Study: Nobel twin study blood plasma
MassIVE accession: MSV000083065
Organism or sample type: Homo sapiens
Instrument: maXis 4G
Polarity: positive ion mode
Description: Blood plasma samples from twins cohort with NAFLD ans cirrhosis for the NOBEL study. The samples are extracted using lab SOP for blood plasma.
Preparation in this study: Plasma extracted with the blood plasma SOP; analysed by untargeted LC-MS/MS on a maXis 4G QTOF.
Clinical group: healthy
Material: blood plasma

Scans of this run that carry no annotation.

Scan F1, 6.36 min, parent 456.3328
ProductMz  Relative intensity (%)
83.0476  8
85.0316  11
94.0704  9
97.1044  9
99.0449  17
109.0160  10
122.0672  9
124.9924  9
131.0845  13
133.1034  15
161.1364  12
183.1168  11
184.0740  15
204.1207  9
231.2129  8
247.0708  9
255.1202  8
272.9395  8
278.2127  9
279.2080  11
281.1069  7
283.1025  10
323.0670  10
352.6627  8
361.2353  9
425.9726  8
436.2707  8
456.3324  100

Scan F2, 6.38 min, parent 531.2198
ProductMz  Relative intensity (%)
86.0949  8
104.1066  38
107.0855  4
109.0627  2
125.0001  8
166.0636  3
181.0271  4
184.0732  100
185.0746  4
191.1069  3
199.0233  3
258.1105  3
274.2628  2
277.2123  4
309.1766  9
325.1419  2
355.1927  19
356.1943  5
440.1945  2
465.2335  5
485.2058  4
486.2281  2
516.3109  5
518.3305  3
531.2172  64

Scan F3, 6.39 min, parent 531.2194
ProductMz  Relative intensity (%)
86.0974  18
104.1076  29
123.1167  4
124.9992  6
131.0834  4
137.0947  4
161.1355  5
166.0576  5
170.0667  4
184.0731  100
185.0779  8
212.1337  4
232.2136  4
258.1081  6
279.0810  6
309.1792  5
311.1827  4
355.1915  20
356.1812  14
357.1976  4
360.1763  4
462.1018  4
463.7075  4
465.2447  11
485.2158  9
490.3217  4
507.2047  4
531.2198  93

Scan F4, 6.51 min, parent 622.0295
ProductMz  Relative intensity (%)
168.0010  2
206.9512  2
212.9184  3
227.9311  2
229.9208  2
232.9187  3
232.9840  2
243.9349  3
245.9346  4
247.9399  3
252.9233  2
267.9383  2
288.9318  2
289.9443  3
290.9250  4
331.9524  4
351.9624  2
353.9548  2
359.2643  3
396.9735  2
413.9778  4
415.9631  2
455.9955  5
477.9871  5
495.9875  2
540.0044  12
558.0078  2
622.0282  100

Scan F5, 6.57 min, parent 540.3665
ProductMz  Relative intensity (%)
79.0527  3
86.0740  2
104.1063  33
105.1078  2
106.1112  2
124.9985  3
173.0437  2
183.9989  2
184.0731  50
185.0755  8
254.0399  2
258.1149  4
268.9793  3
291.1193  3
297.2230  2
311.2371  2
321.1680  2
339.2759  4
384.4512  2
386.1235  2
451.0811  2
472.0877  2
520.3369  3
522.3483  4
530.5965  2
537.3376  2
538.3439  3
540.3687  100

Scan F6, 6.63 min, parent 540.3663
ProductMz  Relative intensity (%)
86.0937  13
104.1060  84
124.9997  25
145.0961  13
154.9925  14
157.0172  17
157.1051  13
169.8332  13
184.0706  85
213.1262  15
222.1954  15
237.0505  12
241.1557  15
307.0882  14
317.0633  22
327.1973  16
353.2594  13
357.1669  13
383.2536  12
399.0595  13
420.0493  12
433.2546  18
438.1443  12
454.1386  14
503.2464  12
507.4136  13
507.4971  23
540.3690  100

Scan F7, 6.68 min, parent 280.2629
ProductMz  Relative intensity (%)
81.0709  10
123.1159  16
130.0737  7
149.1318  16
169.1569  6
169.8224  8
179.1047  9
205.1157  11
209.1865  6
218.9592  11
223.0956  13
235.1356  12
237.0610  8
243.0514  5
245.2225  6
250.2472  9
256.1202  6
267.0850  9
280.2662  100

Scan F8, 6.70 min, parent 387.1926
ProductMz  Relative intensity (%)
107.0876  17
112.9913  14
119.0487  13
123.8957  13
129.9887  15
133.0982  17
141.1422  20
146.0749  14
148.1180  14
153.0013  16
167.1400  15
174.9911  11
175.0138  83
176.9917  13
209.1580  10
223.0699  21
224.1562  19
227.0951  16
231.0820  55
243.0702  12
259.0243  11
297.1151  16
304.9389  11
331.1326  100
332.1589  19
333.1397  15
363.1656  19
385.2298  22

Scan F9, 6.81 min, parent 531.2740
ProductMz  Relative intensity (%)
118.0855  5
119.0853  100
120.0884  11
133.0644  12
135.0801  4
263.1282  7
307.1184  2
397.2032  4
531.2737  11

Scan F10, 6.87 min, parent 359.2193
ProductMz  Relative intensity (%)
81.0704  17
85.1021  17
95.0471  23
129.0707  18
131.0854  16
137.0476  18
147.1194  25
159.1141  15
169.0157  17
169.0858  17
174.1384  16
183.1164  16
189.0431  20
189.0934  18
200.1558  15
214.0265  16
237.1311  15
255.1194  24
260.2454  15
276.1150  28
299.3105  21
308.1462  16
315.1513  18
323.2027  23
341.2077  32
342.2193  16
357.2413  16
359.2219  100

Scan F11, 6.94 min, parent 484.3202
ProductMz  Relative intensity (%)
104.1072  27
118.9199  11
119.0824  16
125.0043  11
126.0248  11
127.0321  22
133.0628  17
133.0883  11
139.0639  13
143.0988  13
176.0677  12
183.1996  13
185.0742  23
185.0989  11
186.1011  23
187.0949  13
201.1459  17
264.2697  16
267.1602  11
335.2569  14
363.2421  24
381.2579  12
383.2726  11
440.3311  100
441.3331  24
449.3334  11
464.3208  14
484.3235  41

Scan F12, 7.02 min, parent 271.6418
ProductMz  Relative intensity (%)
86.0952  28
99.1131  19
104.1089  75
109.0992  36
112.9935  77
118.9161  31
130.9987  36
136.9282  18
148.0688  22
154.9412  100
162.9459  46
176.0246  19
184.0710  66
203.1269  17
206.1207  21
210.9669  58
215.1388  21
228.9789  29
244.0132  32
249.1414  23
251.1141  34
254.3091  27
258.0422  24
262.7981  49
263.1327  28
263.1590  36
263.2384  39
270.1145  31

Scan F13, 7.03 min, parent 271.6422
ProductMz  Relative intensity (%)
81.0716  18
104.1059  44
118.9181  11
129.0915  18
131.0838  15
136.9317  20
139.0298  17
149.0118  15
162.9450  16
166.0601  10
167.0465  16
180.9536  16
181.0529  13
184.0738  100
185.0842  11
191.0243  23
194.8592  13
197.1350  17
213.0930  14
219.2245  19
226.0110  12
228.2312  12
229.2063  12
240.0345  14
247.0491  16
252.0304  19
254.9903  23
262.7614  19

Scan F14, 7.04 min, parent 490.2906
ProductMz  Relative intensity (%)
80.0571  4
89.0574  3
104.1074  49
118.0664  4
125.0009  6
156.0745  6
158.0049  3
171.1147  4
176.9877  4
184.0709  21
198.9670  6
216.9752  4
285.0664  4
285.2470  13
286.2456  8
352.0841  4
373.1786  4
409.1890  4
431.2160  69
432.2168  14
439.7152  6
456.2828  4
469.7163  4
474.2123  5
487.2848  19
487.6740  4
487.7798  10
490.2927  100

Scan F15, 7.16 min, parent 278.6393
ProductMz  Relative intensity (%)
81.0715  16
104.1103  32
112.9895  48
124.9971  37
130.0291  16
131.0017  10
133.0659  21
140.9264  16
149.0109  10
149.0232  11
154.9408  28
158.1100  11
162.9452  23
167.0410  17
169.0510  16
184.0735  100
192.9350  10
198.9641  12
215.0294  10
216.9516  9
217.1904  10
228.9834  22
233.1253  11
234.9979  15
240.0986  56
259.1780  17
262.1840  13
269.7257  14

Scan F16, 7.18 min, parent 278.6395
ProductMz  Relative intensity (%)
104.1070  100
107.0843  29
121.0613  42
131.0014  38
133.1000  34
135.9226  25
136.9299  43
137.0925  21
141.0893  52
142.9356  36
149.1342  48
154.9376  33
159.0209  36
163.1447  33
166.0592  28
181.0450  34
184.0639  81
200.0390  32
204.0453  28
210.9698  34
228.9809  33
240.1015  75
243.2075  32
246.1266  26
256.1292  27
260.1862  25
261.1867  48
263.2512  70

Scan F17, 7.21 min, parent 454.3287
ProductMz  Relative intensity (%)
86.0970  8
95.0828  3
98.9766  2
104.1067  68
105.1066  2
106.1143  2
119.0915  2
125.0008  9
159.0763  2
166.0630  5
178.8819  2
184.0740  27
216.0623  2
279.7914  2
294.2327  2
311.2574  25
312.2597  4
315.2807  2
349.2114  3
375.2133  2
380.7722  2
396.2686  2
404.1900  2
434.2677  2
451.2915  2
452.2818  5
452.7893  2
454.3322  100

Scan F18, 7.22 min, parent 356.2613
ProductMz  Relative intensity (%)
81.0717  15
95.0823  30
99.0624  23
105.0683  14
125.0003  16
128.0692  14
151.1487  23
157.0307  16
169.0701  16
169.1064  28
171.1172  18
172.1259  16
184.9409  18
220.0253  19
226.1446  20
227.1760  17
243.1992  19
265.1290  26
280.2203  15
287.0933  17
287.1612  20
292.2616  15
319.2015  15
323.2374  24
337.1659  21
339.2368  100
354.2623  16
356.2647  60

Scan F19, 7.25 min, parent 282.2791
ProductMz  Relative intensity (%)
84.9578  7
95.0810  17
96.0880  15
99.0905  11
109.0987  13
119.0898  17
135.1139  8
165.0649  10
170.1066  14
179.0671  12
192.9664  14
219.1710  11
228.9903  17
231.9269  8
236.1455  14
237.1093  9
237.2183  7
243.1340  18
252.2677  10
262.9977  15
263.1624  11
263.2376  11
264.2653  9
265.0138  12
265.7701  8
266.2918  9
272.1138  10
282.2811  100

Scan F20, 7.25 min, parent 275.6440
ProductMz  Relative intensity (%)
81.0688  57
83.0849  57
86.0920  37
95.0932  52
104.1073  69
109.1021  63
125.0031  65
130.9938  37
133.1012  63
167.0449  43
176.0287  38
180.9574  61
184.0722  100
185.0188  62
185.0826  52
212.2388  38
215.9155  38
228.9778  50
238.0013  50
240.1021  84
240.9577  48
247.2089  40
248.9848  50
257.0787  39
266.1195  38
267.1403  48
272.9876  46
274.0124  54

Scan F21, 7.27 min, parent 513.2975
ProductMz  Relative intensity (%)
86.0954  16
104.1067  100
105.1118  3
121.1000  3
124.9982  11
146.9823  14
162.9480  5
163.0156  4
166.0633  3
180.9565  6
184.0735  34
198.9731  3
237.2175  3
240.0991  4
311.1892  4
311.2580  30
312.2614  5
333.2376  3
358.1681  3
457.1666  2
457.2309  83
458.2346  18
476.3162  6
483.7571  3
506.3217  2
511.3202  2
513.2979  76

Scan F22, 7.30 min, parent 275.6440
ProductMz  Relative intensity (%)
86.0967  52
104.1064  62
105.0739  46
107.0860  65
109.1000  65
118.9221  49
124.9974  48
126.0029  49
136.9313  48
147.1178  46
149.0132  55
149.1291  62
155.9831  49
162.1363  58
168.9219  45
179.0525  49
184.0695  100
196.9292  74
209.9039  57
222.9683  54
240.0056  59
240.1115  46
241.1871  55
252.0607  51
252.1477  48
252.9539  45
254.1310  59
256.0045  71

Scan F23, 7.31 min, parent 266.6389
ProductMz  Relative intensity (%)
81.0699  51
86.0944  29
99.0813  18
104.1081  55
112.9904  92
115.0117  18
118.9202  29
119.0135  17
121.1032  18
131.0026  50
135.9231  18
136.9319  58
149.0103  25
154.9391  31
158.0398  17
159.0048  19
162.9452  27
163.0134  23
184.0741  100
192.9544  20
198.9698  23
216.9774  17
224.1152  18
228.9758  27
240.1000  67
241.1116  23
246.9907  18
254.9902  23

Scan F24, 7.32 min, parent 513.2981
ProductMz  Relative intensity (%)
83.0856  3
86.0967  11
104.1062  100
105.1082  4
124.9987  5
132.0825  2
136.9292  5
146.9815  17
180.9559  4
184.0729  15
227.1256  2
240.0985  4
276.1420  3
304.9510  2
311.2592  15
312.2599  2
350.0529  2
364.0277  3
413.2020  3
419.2101  3
453.7304  2
457.2335  88
458.2361  15
476.3052  3
483.7552  2
494.3244  2
510.3275  2
513.2990  51

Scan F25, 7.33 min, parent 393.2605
ProductMz  Relative intensity (%)
80.9472  3
81.0670  5
85.0254  3
97.0716  3
110.0702  19
121.1003  3
130.0759  3
144.1029  3
156.0723  13
167.0560  3
196.1212  4
220.0965  3
222.0706  3
225.0603  5
229.7380  3
237.1036  3
246.9970  3
278.2767  5
297.9912  5
301.2863  3
335.1615  3
344.2907  3
371.1620  3
375.2279  3
380.2701  3
391.2393  8
391.3105  4
393.2588  100

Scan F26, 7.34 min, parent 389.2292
ProductMz  Relative intensity (%)
83.0828  4
95.0885  7
103.9810  3
107.0826  5
115.0433  3
131.0835  4
145.1013  4
153.0887  3
153.1210  3
157.0909  4
157.1228  4
169.1238  3
175.1142  3
181.0557  3
184.0806  4
231.2074  4
261.2264  5
275.1249  4
281.9943  4
288.7129  4
301.8511  4
316.0952  3
321.3747  4
353.2582  4
359.6859  6
381.2805  4
387.2662  3
389.2329  100

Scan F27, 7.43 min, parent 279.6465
ProductMz  Relative intensity (%)
86.0952  37
104.1066  34
112.9906  30
118.9212  20
123.1185  6
124.9989  54
131.0004  6
135.9239  5
136.9307  22
139.0294  7
150.0341  4
154.0328  5
154.9424  8
162.9476  17
166.0622  18
167.0436  7
180.9572  9
181.0279  12
184.0723  88
185.0767  4
198.9652  7
222.0223  6
240.0998  100
241.0988  6
254.9914  6
257.1095  4
270.1499  5
271.1488  6

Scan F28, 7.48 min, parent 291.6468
ProductMz  Relative intensity (%)
86.0954  45
93.0690  15
104.1075  48
110.9739  9
112.9869  14
118.9219  9
124.9991  71
131.0008  14
136.9281  18
142.0253  8
154.9395  12
162.9467  22
164.0202  8
166.0631  14
166.9425  8
180.9572  26
184.0743  75
192.9545  9
193.0548  13
198.9688  13
209.0561  10
210.9673  10
217.1589  13
240.0999  100
249.1869  21
263.1003  22
264.1249  9
283.1457  16

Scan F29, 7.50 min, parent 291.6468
ProductMz  Relative intensity (%)
91.0545  13
93.0682  8
97.1002  11
115.0570  7
119.0864  10
124.9987  27
135.1054  8
136.9295  16
161.0945  16
162.9569  10
163.0140  12
163.1102  11
166.0625  8
166.8766  7
173.0406  10
180.2251  8
184.0741  31
195.0974  9
196.9436  8
203.1028  13
210.9667  8
233.1547  12
239.1088  11
240.0984  54
241.1049  11
249.1866  100
250.1912  19
283.1342  10

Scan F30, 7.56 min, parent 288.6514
ProductMz  Relative intensity (%)
80.0546  12
81.0683  19
86.0970  30
95.0851  27
104.1061  30
109.0990  14
144.9969  14
157.0172  11
166.0610  15
167.0092  19
178.0333  12
180.9793  12
181.0231  12
184.0724  95
189.0012  12
203.0237  12
214.9393  15
231.9283  27
237.9970  21
240.0998  100
244.0247  13
251.1118  12
253.1018  11
256.0057  28
256.0207  30
256.0932  25
258.1090  15
270.0123  14

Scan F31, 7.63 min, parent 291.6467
ProductMz  Relative intensity (%)
79.0535  11
81.0694  12
104.1078  62
109.1003  12
112.9904  9
119.0843  11
124.9983  24
136.9313  15
143.0819  7
158.1080  7
162.9451  19
175.9722  7
180.9566  16
181.0269  8
184.0740  100
184.1204  8
188.9965  7
192.9593  9
198.9668  12
215.0569  9
216.9769  13
221.0712  7
228.9799  15
240.1026  52
241.1054  7
248.1508  7
262.1100  9
283.1440  17

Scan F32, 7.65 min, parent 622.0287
ProductMz  Relative intensity (%)
104.1118  2
125.9940  2
184.0719  2
207.9776  2
212.9142  2
225.9278  3
227.9187  2
229.9217  3
245.9325  2
246.9180  3
254.9299  3
265.9466  2
267.9402  2
269.9355  4
289.9436  2
327.9554  2
331.9493  2
353.9647  2
361.2740  3
363.2943  5
393.9718  4
411.9810  2
415.9712  3
455.9758  2
477.9863  3
540.0087  13
558.0191  2
622.0308  100

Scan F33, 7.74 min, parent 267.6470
ProductMz  Relative intensity (%)
85.0985  7
86.0960  30
87.0996  8
95.0843  7
98.9830  19
105.1092  10
111.0464  9
112.9894  15
124.9963  23
135.9228  8
136.9308  10
139.0311  10
147.1181  9
149.0146  7
164.1660  8
176.0341  7
180.9561  27
181.0273  16
183.9836  7
184.0722  100
191.1813  8
210.0882  8
213.9551  8
216.9797  9
225.1135  7
240.1001  58
251.2120  7
258.0329  9

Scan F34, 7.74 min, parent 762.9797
ProductMz  Relative intensity (%)
104.1076  50
121.1024  9
126.0055  11
147.1251  8
184.0442  10
184.0737  100
212.0018  8
261.2255  14
297.2036  8
313.2741  11
314.2826  9
329.6509  9
359.1770  10
365.2093  12
389.2331  23
390.2366  10
391.2543  9
397.2331  20
398.2300  12
399.2523  11
413.2417  15
417.2684  10
459.2530  26
515.3182  14
518.3210  39
542.3135  17
687.1053  9
762.9822  85

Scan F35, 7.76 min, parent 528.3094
ProductMz  Relative intensity (%)
79.0543  16
104.1054  19
124.9981  9
128.0623  11
129.0663  11
155.0077  18
184.0724  40
216.0610  11
302.0801  10
313.2583  9
314.2618  16
367.1677  8
387.2902  100
388.3004  18
389.3016  9
389.7151  9
459.2448  11
467.2614  9
469.2707  57
471.2458  9
496.3344  11
508.7675  10
510.2973  30
511.3004  17
518.3230  11
526.3510  23
526.4101  9
528.3146  99

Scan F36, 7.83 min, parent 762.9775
ProductMz  Relative intensity (%)
86.0954  7
104.1063  100
105.1094  7
124.9997  2
136.9310  4
162.9456  13
180.9582  5
184.0737  18
192.9554  3
260.9233  4
313.2731  10
316.9469  3
331.2073  2
334.9602  4
449.1960  4
478.2694  4
478.3258  13
479.3309  3
485.7771  3
486.2773  3
496.3381  5
497.3555  2
515.3143  8
515.8167  4
518.3193  4
519.3205  2
555.1804  3
762.9781  74

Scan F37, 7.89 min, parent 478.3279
ProductMz  Relative intensity (%)
82.0718  2
83.0863  3
86.0819  3
95.0834  4
97.1002  5
107.0863  2
124.9991  8
135.1139  3
165.1461  2
184.0724  5
216.0608  3
265.2641  2
308.3020  3
337.2797  3
339.2876  100
340.2876  12
343.9920  2
419.2623  3
478.3300  23

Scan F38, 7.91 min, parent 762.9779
ProductMz  Relative intensity (%)
86.0941  9
104.1066  100
105.1087  7
124.9967  8
136.9297  9
146.9799  9
162.9453  11
181.0237  6
184.0727  53
192.9593  3
240.1033  4
278.9293  4
313.2701  10
314.2832  4
402.0332  3
431.1783  6
437.2177  4
459.2452  10
460.2539  4
467.2137  4
478.3296  17
487.2409  3
496.3458  7
515.3103  11
515.8180  3
518.3187  17
523.3537  6
762.9776  72

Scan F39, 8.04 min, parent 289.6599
ProductMz  Relative intensity (%)
81.0704  19
83.0863  20
86.0962  56
93.0687  13
104.1088  46
124.9972  29
132.9941  20
136.9273  21
143.0025  28
179.1742  13
181.0259  30
184.0718  100
184.0981  18
190.9232  22
210.0270  13
217.0304  16
237.9960  23
240.0995  78
240.1781  13
242.0722  21
252.9583  17
255.9997  76
258.0413  22
261.1644  16
268.1455  25
274.0151  15
277.1553  22
279.1400  17

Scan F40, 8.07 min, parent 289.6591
ProductMz  Relative intensity (%)
79.0506  45
86.0966  84
95.0869  30
104.1059  100
107.0864  23
112.9870  23
121.1016  30
125.0012  82
131.0026  32
135.1174  23
136.9316  23
154.9902  31
158.0390  23
165.0255  24
179.0072  24
181.0246  38
184.0718  96
196.9255  32
213.9469  25
214.9418  38
214.9607  30
228.9739  45
237.9906  49
240.0999  97
252.9550  53
256.0037  65
272.9873  33
284.0195  25

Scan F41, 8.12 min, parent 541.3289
ProductMz  Relative intensity (%)
86.0961  22
97.1015  3
104.1059  95
105.1102  7
111.1191  3
124.9993  4
143.1080  3
146.9816  30
149.1315  4
184.0729  31
212.0533  3
314.0273  4
339.2877  15
339.6998  4
340.2928  4
341.2866  3
346.9769  3
463.2169  3
475.2087  3
485.1902  3
485.2639  100
486.2663  13
498.5043  3
504.3473  10
511.7757  4
521.3204  3
538.3422  14
541.3311  27

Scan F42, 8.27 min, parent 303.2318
ProductMz  Relative intensity (%)
81.0693  20
83.0848  13
91.0535  16
95.0851  18
105.0709  28
112.9915  12
117.0706  17
119.0849  17
121.1042  12
131.0878  23
133.0999  19
145.0992  21
149.1306  20
157.1004  16
159.1153  18
160.1259  12
169.1013  13
184.0733  23
187.1111  14
189.1660  12
201.1295  12
201.1612  12
233.1494  14
240.0973  15
267.2119  12
285.2326  17
293.1714  12
303.2314  100

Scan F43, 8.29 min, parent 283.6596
ProductMz  Relative intensity (%)
83.0845  63
97.0643  19
104.1057  54
111.1187  27
112.9849  16
118.0729  17
119.0831  28
121.0990  41
131.0077  17
137.1342  16
154.9389  16
160.0343  17
163.1064  16
167.0291  25
176.0271  18
184.0716  100
185.0777  30
189.0111  19
193.0354  17
196.9364  17
199.1554  20
214.9423  26
244.0014  19
247.1055  27
267.2048  21
269.2392  16
272.9745  27
282.1276  18

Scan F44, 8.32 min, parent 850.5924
ProductMz  Relative intensity (%)
86.0949  4
104.1061  33
120.0805  2
146.9831  5
184.0720  15
327.2919  6
469.2672  43
470.2695  4
471.2820  48
472.2874  8
473.2651  9
528.3416  67
529.3438  22
530.3591  100
531.3606  21
532.3393  33
533.3423  4
570.3558  4
807.9991  9

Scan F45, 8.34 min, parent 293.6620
ProductMz  Relative intensity (%)
81.0291  15
95.0869  15
104.1089  60
112.9901  29
118.9215  26
136.9292  36
149.0950  15
151.0745  15
154.9396  21
155.0689  15
158.0377  19
162.9445  23
163.0655  19
167.0537  17
176.1403  17
184.0725  100
192.9542  22
198.9671  32
235.1730  20
240.0968  26
246.1100  14
259.2064  24
266.1532  16
273.0053  15
273.1560  14
273.7018  16
277.2143  70
282.1653  15

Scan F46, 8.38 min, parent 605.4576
ProductMz  Relative intensity (%)
76.9651  10
79.0521  24
81.0708  19
93.0681  14
105.0673  15
119.0846  26
131.0844  28
135.0796  16
159.1182  12
161.1389  16
167.0436  10
175.1465  15
184.0708  11
201.1650  16
267.2145  11
285.2265  12
303.2318  100
304.2355  13
305.2358  17
331.1800  11
341.3080  16
342.3089  13
372.7055  10
455.3143  9
543.2903  9
544.3641  9
589.4368  12
605.4616  75

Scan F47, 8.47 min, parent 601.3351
ProductMz  Relative intensity (%)
86.0979  4
104.1063  30
105.1107  3
124.9994  7
155.0084  3
184.0735  60
267.2688  2
341.2038  2
341.3047  100
342.3091  28
343.3103  4
580.3718  5
598.3874  69
599.3917  25
601.3410  2

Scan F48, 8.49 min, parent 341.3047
ProductMz  Relative intensity (%)
77.0054  13
86.0958  16
97.0611  10
109.1033  19
121.0985  10
123.1156  10
132.9646  14
133.1017  12
147.1122  10
159.1158  10
184.0727  19
185.0507  10
199.1434  13
211.0912  11
227.0758  11
246.9945  13
283.1469  21
286.2835  10
291.2135  10
293.2505  13
299.2011  16
301.1424  17
301.2171  10
305.2524  12
320.1496  11
339.2456  10
339.2765  10
341.3078  100

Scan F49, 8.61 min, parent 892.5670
ProductMz  Relative intensity (%)
184.0725  20
310.3104  6
341.3051  60
342.3082  12
421.2693  3
464.3121  11
465.3153  5
482.3236  100
483.2533  2
483.3271  17
484.3316  3
487.2783  2
546.3490  3

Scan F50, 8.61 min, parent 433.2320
ProductMz  Relative intensity (%)
86.0952  3
95.0782  3
96.0901  4
100.9859  3
136.9289  3
155.0095  5
171.0820  3
176.9822  5
184.0708  13
190.9642  3
192.0913  3
195.0042  8
195.9871  3
245.2270  7
249.1837  3
257.9972  3
263.2393  9
313.2722  19
314.2814  7
335.1916  3
337.2697  16
339.2881  4
370.3401  3
372.2854  3
417.2463  3
417.2944  3
419.2758  3
433.2327  100

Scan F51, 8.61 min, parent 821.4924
ProductMz  Relative intensity (%)
95.0843  4
97.0994  3
109.1050  3
123.1099  3
126.1359  2
155.0096  38
156.0153  3
173.0211  6
184.0721  32
185.0846  4
239.2309  5
240.2429  4
258.2547  3
268.1576  3
313.2736  84
314.2795  15
341.3040  3
361.1778  3
392.7210  3
393.1831  2
393.2410  100
394.2401  9
411.2578  2
482.3233  5
483.3234  6
511.7210  2
551.4988  2
644.7513  3
